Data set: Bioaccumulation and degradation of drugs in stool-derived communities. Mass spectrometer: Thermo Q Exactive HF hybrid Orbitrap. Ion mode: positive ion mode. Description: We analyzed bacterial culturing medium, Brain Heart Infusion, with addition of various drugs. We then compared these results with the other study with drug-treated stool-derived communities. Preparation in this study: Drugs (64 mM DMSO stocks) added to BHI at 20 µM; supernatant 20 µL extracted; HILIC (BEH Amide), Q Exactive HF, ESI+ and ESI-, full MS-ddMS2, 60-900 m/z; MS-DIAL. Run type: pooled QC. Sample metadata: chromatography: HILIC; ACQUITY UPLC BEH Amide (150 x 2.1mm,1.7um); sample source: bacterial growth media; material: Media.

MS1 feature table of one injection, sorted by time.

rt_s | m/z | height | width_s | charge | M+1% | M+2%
124 | 232.118 | 1.1e6 | 3 | - | - | -
124 | 445.245 | 1.1e6 | 4 | 2 | 44 | -
124 | 101.071 | 7.2e5 | 8 | - | - | -
124 | 158.081 | 6.2e5 | 6 | - | - | -
124 | 228.098 | 5.3e5 | 2 | - | - | -
124 | 392.182 | 5.2e5 | 2 | - | - | -
124 | 233.059 | 4.5e5 | 4 | - | - | -
124 | 194.093 | 3.3e6 | 3 | 1 | 10 | -
124 | 211.144 | 1.9e6 | 3 | - | - | -
124 | 268.129 | 1.9e6 | 2 | 1 | 11 | 11
124 | 213.123 | 9.8e5 | 4 | - | - | -
124 | 151.087 | 8.6e5 | 2 | - | - | -
124 | 157.097 | 4.3e5 | 3 | - | - | -
124 | 324.146 | 4.0e5 | 2 | - | - | -
124 | 355.187 | 3.7e5 | 6 | - | - | -
124 | 684.372 | 3.7e5 | 2 | - | - | -
124 | 435.261 | 3.3e5 | 3 | - | - | -
125 | 140.071 | 2.2e6 | 2 | - | - | -
125 | 113.071 | 1.4e6 | 3 | - | - | -
125 | 174.124 | 1.1e6 | 3 | - | - | -
125 | 155.118 | 9.6e5 | 3 | - | - | -
125 | 282.193 | 9.1e5 | 2 | - | - | -
125 | 154.109 | 5.9e5 | 2 | - | - | -
125 | 359.208 | 5.9e5 | 3 | - | - | -
125 | 106.087 | 5.6e5 | 2 | - | - | -
125 | 273.145 | 5.1e5 | 3 | - | - | -
125 | 678.420 | 4.0e5 | 2 | - | - | -
125 | 126.066 | 3.7e5 | 2 | - | - | -
125 | 243.080 | 3.5e5 | 3 | - | - | -
125 | 171.113 | 2.4e6 | 2 | 1 | 10 | -
125 | 210.113 | 1.4e6 | 3 | - | - | -
125 | 172.097 | 1.1e6 | 2 | - | - | -
125 | 239.085 | 9.1e5 | 3 | - | - | -
125 | 285.156 | 8.9e5 | 2 | - | - | -
125 | 238.119 | 8.0e5 | 3 | - | - | -
125 | 270.218 | 7.4e5 | 3 | - | - | -
125 | 532.314 | 4.5e5 | 3 | - | - | -
125 | 172.108 | 4.4e5 | 4 | - | - | -
125 | 174.113 | 3.7e5 | 4 | - | - | -
125 | 150.066 | 3.6e5 | 2 | - | - | -
125 | 708.429 | 3.6e5 | 2 | - | - | -
125 | 636.339 | 4.2e6 | 3 | 1 | 34 | 8
125 | 314.092 | 4.0e6 | 2 | 1 | 12 | -
125 | 749.516 | 3.3e6 | 2 | 1 | 43 | 12
125 | 377.146 | 2.0e6 | 2 | - | - | -
125 | 273.127 | 2.0e6 | 3 | - | - | -
125 | 319.166 | 1.2e6 | 3 | 1 | 22 | -
125 | 93.814 | 1.1e6 | 2 | - | - | -
125 | 93.816 | 7.9e5 | 2 | - | - | -
125 | 414.224 | 7.5e5 | 3 | - | - | -
125 | 415.292 | 6.6e5 | 5 | - | - | -
125 | 143.118 | 6.0e5 | 3 | - | - | -
125 | 93.940 | 4.8e5 | 2 | - | - | -
125 | 102.055 | 3.5e5 | 13 | - | - | -
125 | 93.941 | 3.5e5 | 2 | - | - | -
126 | 318.181 | 4.8e6 | 2 | 1 | 18 | -
126 | 388.292 | 1.1e6 | 3 | - | - | -
126 | 176.128 | 8.8e5 | 2 | - | - | -
126 | 252.182 | 8.6e5 | 2 | - | - | -
126 | 337.224 | 6.0e5 | 3 | - | - | -
126 | 147.076 | 5.9e5 | 2 | - | - | -
126 | 643.382 | 4.1e5 | 2 | - | - | -
126 | 244.129 | 3.9e5 | 2 | - | - | -
126 | 132.113 | 4.0e6 | 2 | - | - | -
126 | 199.144 | 1.3e6 | 4 | - | - | -
126 | 159.113 | 1.1e6 | 2 | - | - | -
126 | 215.139 | 9.1e5 | 3 | - | - | -
126 | 218.139 | 6.2e5 | 3 | - | - | -
126 | 226.155 | 6.2e5 | 3 | - | - | -
126 | 154.098 | 4.9e5 | 2 | - | - | -
126 | 205.097 | 4.2e5 | 3 | - | - | -
126 | 224.129 | 4.1e5 | 3 | - | - | -
126 | 215.085 | 3.6e5 | 2 | - | - | -
127 | 241.155 | 4.3e6 | 2 | 1 | 11 | -
127 | 230.114 | 4.3e6 | 3 | - | - | -
127 | 269.088 | 3.4e6 | 3 | 1 | 12 | -
127 | 485.345 | 3.2e6 | 3 | 1 | 26 | -
127 | 564.351 | 2.3e6 | 2 | 1 | 32 | -
127 | 256.202 | 1.0e6 | 2 | - | - | -
127 | 739.413 | 1.0e6 | 2 | - | - | -
127 | 213.087 | 8.9e5 | 3 | - | - | -
127 | 82.053 | 6.6e5 | 2 | - | - | -
127 | 231.117 | 2.6e6 | 9 | - | - | -
127 | 110.072 | 2.1e6 | 2 | - | - | -
127 | 503.200 | 2.0e6 | 2 | - | - | -
127 | 562.335 | 1.3e6 | 2 | - | - | -
127 | 443.250 | 1.3e6 | 2 | - | - | -
127 | 576.350 | 1.1e6 | 2 | 1 | 33 | -
127 | 673.319 | 9.9e5 | 3 | - | - | -
127 | 449.274 | 9.7e5 | 3 | - | - | -
127 | 649.332 | 8.3e5 | 4 | - | - | -
127 | 247.129 | 6.3e5 | 3 | - | - | -
127 | 465.248 | 5.8e5 | 2 | - | - | -
127 | 81.046 | 4.8e5 | 2 | - | - | -
127 | 385.209 | 3.4e5 | 11 | - | - | -
127 | 271.165 | 1.0e6 | 3 | - | - | -
127 | 207.124 | 8.5e5 | 2 | - | - | -
127 | 650.336 | 7.0e5 | 3 | - | - | -
127 | 134.118 | 4.8e5 | 2 | - | - | -
127 | 400.292 | 4.7e5 | 4 | - | - | -
127 | 327.141 | 4.1e5 | 3 | - | - | -
127 | 245.129 | 4.0e5 | 3 | - | - | -
127 | 665.305 | 3.4e5 | 3 | - | - | -
127 | 69.706 | 3.4e5 | 3 | - | - | -
127 | 249.160 | 3.4e5 | 5 | - | - | -
128 | 407.239 | 2.6e6 | 3 | 1 | 17 | -
128 | 238.192 | 2.6e6 | 2 | - | - | -
128 | 169.097 | 2.1e6 | 3 | - | - | -
128 | 88.112 | 2.1e6 | 5 | - | - | -
128 | 287.171 | 1.0e6 | 2 | - | - | -
128 | 368.254 | 7.9e5 | 2 | - | - | -
128 | 150.078 | 7.2e5 | 2 | - | - | -
128 | 314.179 | 7.2e5 | 4 | - | - | -
128 | 447.260 | 5.7e5 | 7 | - | - | -
128 | 159.092 | 4.7e5 | 2 | - | - | -
128 | 394.234 | 3.9e5 | 4 | - | - | -
128 | 357.229 | 3.7e6 | 2 | 1 | 23 | -
128 | 324.146 | 3.3e6 | 2 | - | - | -
128 | 83.050 | 3.0e6 | 2 | - | - | -
128 | 195.161 | 2.8e6 | 2 | - | - | -
128 | 60.064 | 2.0e6 | 8 | - | - | -
128 | 344.182 | 1.5e6 | 2 | - | - | -
128 | 207.113 | 1.2e6 | 3 | - | - | -
128 | 271.190 | 8.2e5 | 2 | - | - | -
128 | 350.207 | 8.1e5 | 2 | - | - | -
128 | 694.415 | 7.9e5 | 2 | - | - | -
128 | 544.314 | 6.6e5 | 2 | - | - | -
128 | 386.276 | 6.4e5 | 3 | - | - | -
128 | 431.232 | 6.2e5 | 5 | - | - | -
128 | 69.705 | 6.0e5 | 3 | - | - | -
128 | 67.549 | 5.9e5 | 2 | - | - | -
128 | 285.156 | 5.7e5 | 2 | - | - | -
128 | 282.182 | 4.8e5 | 3 | - | - | -
128 | 226.118 | 4.4e5 | 2 | - | - | -
128 | 685.366 | 3.8e5 | 2 | - | - | -
128 | 269.150 | 3.6e5 | 4 | - | - | -
129 | 304.177 | 4.0e6 | 2 | 1 | 19 | -
129 | 224.176 | 2.2e6 | 2 | - | - | -
129 | 297.127 | 2.0e6 | 2 | 1 | 19 | -
129 | 790.413 | 7.6e5 | 5 | 1 | 53 | -
129 | 67.547 | 7.3e5 | 2 | - | - | -
129 | 273.145 | 6.5e5 | 3 | - | - | -
129 | 118.098 | 6.2e5 | 2 | - | - | -
129 | 137.071 | 5.9e5 | 2 | - | - | -
129 | 275.106 | 5.5e5 | 2 | - | - | -
129 | 396.224 | 5.0e5 | 3 | - | - | -
129 | 98.072 | 3.9e5 | 2 | - | - | -
129 | 589.343 | 3.5e5 | 2 | - | - | -
129 | 172.097 | 3.4e5 | 3 | - | - | -
129 | 528.249 | 1.2e6 | 2 | - | - | -
129 | 754.450 | 7.2e5 | 2 | - | - | -
129 | 297.181 | 4.4e5 | 3 | - | - | -
129 | 271.140 | 3.4e5 | 4 | - | - | -
130 | 257.101 | 2.1e6 | 2 | - | - | -
130 | 235.188 | 2.1e6 | 3 | - | - | -
130 | 294.167 | 1.8e6 | 2 | - | - | -
130 | 183.113 | 1.5e6 | 4 | - | - | -
130 | 335.044 | 1.2e6 | 3 | - | - | -
130 | 202.155 | 1.0e6 | 3 | - | - | -
130 | 273.075 | 9.9e5 | 2 | - | - | -
130 | 214.107 | 9.1e5 | 4 | - | - | -
130 | 680.398 | 5.8e5 | 3 | - | - | -
130 | 236.140 | 4.4e5 | 2 | - | - | -
130 | 484.313 | 3.8e5 | 2 | - | - | -
130 | 273.218 | 3.3e5 | 2 | - | - | -
130 | 229.097 | 4.5e6 | 3 | 1 | 14 | -
130 | 725.399 | 3.2e6 | 2 | 1 | 30 | -
130 | 235.054 | 2.9e6 | 5 | - | - | -
130 | 293.172 | 2.8e6 | 2 | - | - | -
130 | 235.181 | 1.9e6 | 3 | - | - | -
130 | 513.269 | 1.2e6 | 2 | - | - | -
130 | 76.076 | 1.1e6 | 3 | - | - | -
130 | 234.112 | 9.6e5 | 2 | - | - | -
130 | 117.103 | 9.2e5 | 3 | - | - | -
130 | 217.155 | 8.1e5 | 2 | - | - | -
130 | 479.287 | 6.9e5 | 3 | - | - | -
130 | 550.336 | 6.8e5 | 2 | - | - | -
130 | 673.404 | 6.6e5 | 2 | - | - | -
130 | 346.161 | 5.7e5 | 2 | - | - | -
130 | 497.345 | 5.3e5 | 4 | - | - | -
130 | 546.327 | 4.7e5 | 2 | - | - | -
130 | 253.119 | 4.1e5 | 5 | - | - | -
130 | 157.134 | 3.5e5 | 4 | - | - | -
130 | 210.058 | 3.3e5 | 6 | - | - | -
130 | 524.345 | 2.5e6 | 3 | 1 | 27 | -
130 | 126.066 | 9.7e5 | 3 | - | - | -
130 | 549.340 | 8.1e5 | 2 | - | - | -
130 | 158.096 | 6.9e5 | 3 | - | - | -
130 | 374.276 | 6.6e5 | 3 | - | - | -
130 | 171.113 | 4.9e5 | 3 | - | - | -
130 | 582.398 | 3.3e5 | 2 | - | - | -
131 | 316.223 | 5.1e6 | 3 | 1 | 16 | -
131 | 221.104 | 2.3e6 | 2 | - | - | -
131 | 386.168 | 2.1e6 | 2 | - | - | -
131 | 581.366 | 1.9e6 | 2 | 1 | 28 | -
131 | 173.129 | 1.5e6 | 3 | - | - | -
131 | 657.398 | 1.3e6 | 3 | 1 | 47 | -
131 | 282.156 | 1.3e6 | 2 | - | - | -
131 | 631.320 | 1.2e6 | 2 | - | - | -
131 | 229.155 | 1.1e6 | 4 | - | - | -
